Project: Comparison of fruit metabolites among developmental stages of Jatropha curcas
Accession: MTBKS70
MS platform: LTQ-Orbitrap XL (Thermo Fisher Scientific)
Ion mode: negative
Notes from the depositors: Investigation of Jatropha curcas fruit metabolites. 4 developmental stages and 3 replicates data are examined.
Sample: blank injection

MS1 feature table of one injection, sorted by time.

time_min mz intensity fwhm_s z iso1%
32.53 188.712 5.5e4 729 - -
32.53 705.254 3.6e4 25 - -
32.56 485.281 5.2e4 48 - -
32.56 1305.951 3.2e4 21 - -
32.56 576.765 3.1e4 21 - -
32.59 551.253 4.2e4 42 - -
32.59 577.010 4.0e4 11 - -
32.59 757.376 4.0e4 25 - -
32.59 364.891 3.9e4 26 - -
32.62 576.917 4.6e4 26 - -
32.62 188.684 3.7e4 90 - -
32.62 593.067 3.4e4 9 - -
32.65 577.067 5.3e4 51 - -
32.65 728.270 4.4e4 18 - -
32.65 494.122 3.0e4 25 - -
32.68 185.001 2.9e4 26 - -
32.71 649.364 4.7e4 58 - -
32.71 435.241 3.2e4 30 - -
32.74 294.981 4.6e4 28 - -
32.74 180.989 4.4e4 26 - -
32.74 447.250 4.0e4 46 - -
32.77 288.946 5.4e4 42 - -
32.77 220.966 5.3e4 18 - -
32.77 130.992 3.9e4 51 - -
32.80 576.977 6.1e4 41 - -
32.80 455.267 4.6e4 18 - -
32.80 420.241 3.5e4 9 - -
32.83 265.970 4.6e4 11 - -
32.83 784.446 4.6e4 44 - -
32.83 403.145 3.6e4 16 - -
32.83 235.926 3.5e4 46 - -
32.83 943.312 3.1e4 14 - -
32.86 1042.610 3.5e4 11 - -
32.86 401.236 3.2e4 12 - -
32.86 394.974 3.2e4 11 - -
32.89 417.230 7.2e4 106 - -
32.89 180.973 5.5e4 28 - -
32.89 417.092 4.2e4 62 - -
32.89 162.839 3.9e4 9 - -
32.89 194.988 3.7e4 23 - -
